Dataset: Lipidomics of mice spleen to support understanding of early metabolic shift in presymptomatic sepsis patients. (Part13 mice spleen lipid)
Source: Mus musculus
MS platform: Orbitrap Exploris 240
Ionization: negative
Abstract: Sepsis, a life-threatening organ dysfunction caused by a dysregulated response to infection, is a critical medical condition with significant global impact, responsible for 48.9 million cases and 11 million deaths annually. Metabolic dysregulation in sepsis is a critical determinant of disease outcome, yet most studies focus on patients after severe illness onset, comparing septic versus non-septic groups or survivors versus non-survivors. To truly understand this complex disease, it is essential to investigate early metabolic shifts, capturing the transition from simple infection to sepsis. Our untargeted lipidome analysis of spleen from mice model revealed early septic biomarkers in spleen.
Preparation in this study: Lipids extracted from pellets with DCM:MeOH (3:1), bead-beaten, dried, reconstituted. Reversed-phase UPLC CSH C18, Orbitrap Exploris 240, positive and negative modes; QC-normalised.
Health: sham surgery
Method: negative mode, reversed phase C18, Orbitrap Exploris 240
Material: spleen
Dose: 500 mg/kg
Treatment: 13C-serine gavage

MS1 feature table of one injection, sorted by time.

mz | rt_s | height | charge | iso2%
909.549 | 356 | 1.7e5 | 1 | -
229.920 | 356 | 1.7e5 | - | -
939.161 | 356 | 1.6e5 | 1 | 67
263.889 | 357 | 1.4e5 | - | -
758.497 | 357 | 3.8e5 | 1 | 23
892.087 | 357 | 1.5e5 | 1 | 87
903.981 | 357 | 1.3e5 | 1 | -
877.038 | 357 | 1.2e5 | - | -
901.038 | 357 | 1.1e5 | 1 | 65
806.135 | 358 | 7.8e5 | 1 | 56
888.061 | 358 | 4.6e5 | 1 | 66
831.113 | 358 | 1.9e5 | 1 | 85
802.121 | 358 | 1.9e5 | - | -
905.978 | 358 | 1.7e5 | 1 | 66
905.112 | 358 | 1.5e5 | 1 | 41
866.008 | 358 | 1.3e5 | 1 | -
815.141 | 358 | 1.3e5 | 1 | -
876.039 | 358 | 1.2e5 | - | -
903.115 | 358 | 1.0e5 | 1 | -
891.010 | 359 | 2.1e5 | 1 | 98
914.009 | 359 | 1.2e5 | 1 | 70
928.015 | 359 | 1.2e5 | 1 | 86
671.098 | 359 | 1.0e5 | - | -
874.998 | 359 | 1.5e5 | 1 | -
252.997 | 359 | 1.1e5 | - | -
868.532 | 360 | 1.0e5 | - | -
221.025 | 361 | 2.7e5 | - | -
299.002 | 362 | 2.4e5 | - | -
953.121 | 362 | 1.8e5 | 1 | 69
303.939 | 362 | 1.5e5 | - | -
221.889 | 362 | 1.2e5 | - | -
218.817 | 362 | 1.0e5 | - | -
204.974 | 363 | 1.4e5 | - | -
229.874 | 363 | 1.4e5 | - | -
297.869 | 363 | 1.0e5 | - | -
341.049 | 364 | 3.1e5 | - | -
219.892 | 364 | 1.2e5 | - | -
846.011 | 364 | 3.4e5 | 1 | 63
874.100 | 364 | 2.7e5 | 1 | 57
817.152 | 364 | 2.7e5 | 1 | 66
844.014 | 364 | 2.2e5 | 1 | -
883.534 | 364 | 1.3e5 | 1 | -
880.122 | 364 | 1.2e5 | 1 | -
852.046 | 364 | 1.1e5 | - | -
828.562 | 365 | 3.6e5 | 1 | -
918.547 | 365 | 2.9e5 | 1 | -
879.124 | 365 | 1.2e5 | - | -
829.114 | 365 | 1.0e5 | - | -
1048.504 | 365 | 9.9e4 | 1 | -
784.512 | 366 | 2.7e5 | - | -
685.171 | 366 | 1.6e5 | - | -
1036.087 | 366 | 1.3e5 | - | -
1002.086 | 366 | 1.3e5 | - | -
774.202 | 366 | 1.0e5 | - | -
593.122 | 366 | 6.2e5 | - | -
982.077 | 366 | 3.4e5 | - | -
998.043 | 366 | 3.0e5 | - | -
684.172 | 366 | 1.5e5 | - | -
736.492 | 367 | 4.3e5 | - | -
594.122 | 367 | 4.0e5 | - | -
595.121 | 367 | 3.7e5 | 1 | -
965.108 | 367 | 2.5e5 | - | -
825.549 | 367 | 2.1e5 | - | -
955.077 | 367 | 1.7e5 | - | -
788.513 | 367 | 1.6e5 | - | -
990.107 | 367 | 1.4e5 | - | -
981.520 | 367 | 1.3e5 | - | -
980.133 | 368 | 3.1e5 | - | -
1015.166 | 368 | 2.6e5 | - | -
920.184 | 368 | 2.5e5 | - | -
919.183 | 368 | 2.3e5 | - | -
960.137 | 368 | 2.2e5 | - | -
1021.081 | 368 | 1.7e5 | - | -
243.053 | 368 | 1.3e5 | - | -
963.069 | 368 | 4.2e5 | - | -
997.161 | 368 | 3.8e5 | 1 | 59
921.105 | 368 | 3.1e5 | - | -
201.071 | 368 | 2.6e5 | - | -
899.202 | 368 | 2.1e5 | - | -
946.204 | 369 | 5.6e5 | - | -
203.074 | 369 | 4.5e5 | - | -
902.215 | 369 | 3.5e5 | - | -
878.327 | 369 | 3.3e5 | - | -
1026.113 | 369 | 3.1e5 | 1 | 83
913.192 | 369 | 2.8e5 | - | -
954.077 | 369 | 2.5e5 | - | -
803.105 | 369 | 2.5e5 | - | -
502.859 | 369 | 2.5e5 | - | -
1034.091 | 369 | 1.7e5 | 1 | -
1017.160 | 369 | 1.7e5 | - | -
1044.120 | 369 | 1.6e5 | - | -
965.187 | 369 | 1.4e5 | - | -
1003.088 | 369 | 1.3e5 | - | -
893.155 | 370 | 8.4e5 | 1 | 79
979.075 | 370 | 4.5e5 | - | -
921.180 | 370 | 3.6e5 | 1 | -
922.106 | 370 | 3.2e5 | 1 | 58
989.209 | 370 | 3.0e5 | 1 | -
804.106 | 370 | 2.1e5 | 1 | -
859.534 | 370 | 2.1e5 | - | -
963.191 | 370 | 1.4e5 | - | -
1016.085 | 370 | 5.0e5 | 1 | -
972.097 | 370 | 4.4e5 | 1 | -
939.160 | 370 | 4.2e5 | 1 | 92
931.133 | 370 | 2.9e5 | 1 | 86
912.195 | 370 | 2.2e5 | - | -
570.846 | 370 | 1.9e5 | - | -
962.132 | 370 | 1.9e5 | - | -
745.502 | 370 | 1.9e5 | - | -
434.871 | 370 | 1.8e5 | - | -
989.106 | 370 | 1.8e5 | - | -
227.496 | 370 | 1.8e5 | - | -
638.834 | 370 | 1.5e5 | - | -
655.158 | 370 | 1.2e5 | - | -
945.203 | 371 | 7.6e5 | - | -
911.194 | 371 | 1.9e5 | - | -
608.246 | 371 | 1.8e5 | - | -
1020.081 | 372 | 2.8e5 | - | -
929.133 | 372 | 1.5e5 | - | -
981.077 | 372 | 4.9e5 | - | -
991.190 | 372 | 2.6e5 | 1 | 70
1016.165 | 372 | 2.3e5 | - | -
876.576 | 372 | 1.3e5 | - | -
993.050 | 373 | 5.1e5 | - | -
992.049 | 373 | 4.8e5 | - | -
983.078 | 373 | 2.4e5 | - | -
1058.129 | 373 | 1.3e5 | - | -
1002.083 | 373 | 1.2e5 | - | -
964.110 | 373 | 2.1e5 | - | -
823.549 | 374 | 5.9e5 | 1 | -
980.078 | 374 | 3.2e5 | - | -
999.043 | 374 | 1.2e5 | - | -
769.149 | 375 | 2.7e5 | 1 | -
778.045 | 375 | 1.5e5 | - | -
788.072 | 376 | 1.2e5 | 1 | -
745.152 | 376 | 1.2e5 | - | -
742.155 | 377 | 2.7e5 | - | -
780.043 | 377 | 1.3e5 | - | -
303.939 | 377 | 1.0e5 | - | -
813.193 | 377 | 2.5e5 | - | -
842.072 | 377 | 1.5e5 | - | -
326.187 | 377 | 1.1e5 | - | -
771.146 | 378 | 4.7e5 | 1 | 70
755.175 | 378 | 4.5e5 | 1 | 56
816.071 | 378 | 2.9e5 | 1 | -
639.128 | 378 | 2.4e5 | - | -
870.045 | 378 | 2.4e5 | - | -
846.011 | 378 | 2.1e5 | - | -
844.013 | 378 | 1.9e5 | - | -
768.189 | 378 | 1.8e5 | 1 | 71
843.069 | 378 | 1.5e5 | - | -
878.077 | 378 | 1.2e5 | - | -
766.096 | 378 | 1.2e5 | - | -
720.107 | 378 | 1.2e5 | - | -
853.052 | 378 | 1.0e5 | - | -
815.194 | 378 | 1.0e5 | - | -
611.132 | 379 | 8.2e5 | 1 | 39
831.043 | 379 | 4.0e5 | 1 | 96
203.082 | 379 | 3.0e5 | - | -
203.074 | 379 | 2.7e5 | - | -
832.117 | 379 | 2.2e5 | 1 | 66
868.048 | 379 | 2.1e5 | 1 | -
743.155 | 379 | 2.1e5 | - | -
835.042 | 379 | 1.9e5 | - | -
744.152 | 379 | 1.8e5 | - | -
201.071 | 379 | 1.8e5 | - | -
1367.351 | 379 | 1.6e5 | 1 | -
843.148 | 379 | 1.4e5 | - | -
888.052 | 379 | 1.4e5 | - | -
896.084 | 379 | 1.2e5 | - | -
754.177 | 379 | 1.1e5 | - | -
806.041 | 379 | 3.8e5 | 1 | -
773.068 | 379 | 3.0e5 | 1 | 61
871.533 | 379 | 2.7e5 | 1 | -
841.071 | 379 | 1.8e5 | - | -
753.541 | 379 | 1.6e5 | 1 | -
886.053 | 379 | 1.2e5 | - | -
894.156 | 380 | 4.0e5 | 1 | -
880.154 | 380 | 2.2e5 | 1 | 57
489.829 | 380 | 1.5e5 | - | -
771.517 | 380 | 1.0e5 | - | -
818.156 | 381 | 7.6e5 | - | -
819.154 | 381 | 6.9e5 | 1 | 27
727.108 | 381 | 5.4e5 | - | -
728.109 | 381 | 4.1e5 | - | -
855.132 | 381 | 2.1e5 | 1 | 40
854.134 | 381 | 1.7e5 | - | -
812.544 | 381 | 1.6e5 | - | -
346.018 | 381 | 1.5e5 | - | -
849.121 | 381 | 1.4e5 | 1 | -
857.056 | 381 | 1.2e5 | - | -
871.046 | 381 | 1.2e5 | - | -
1020.019 | 381 | 1.1e5 | - | -
816.531 | 381 | 1.1e5 | - | -
504.134 | 381 | 1.1e5 | - | -
952.051 | 381 | 8.1e5 | 1 | 77
933.125 | 381 | 7.9e5 | 1 | 51
942.022 | 381 | 3.4e5 | 1 | 105
894.548 | 381 | 2.8e5 | 1 | -
1030.048 | 381 | 2.4e5 | 1 | 40
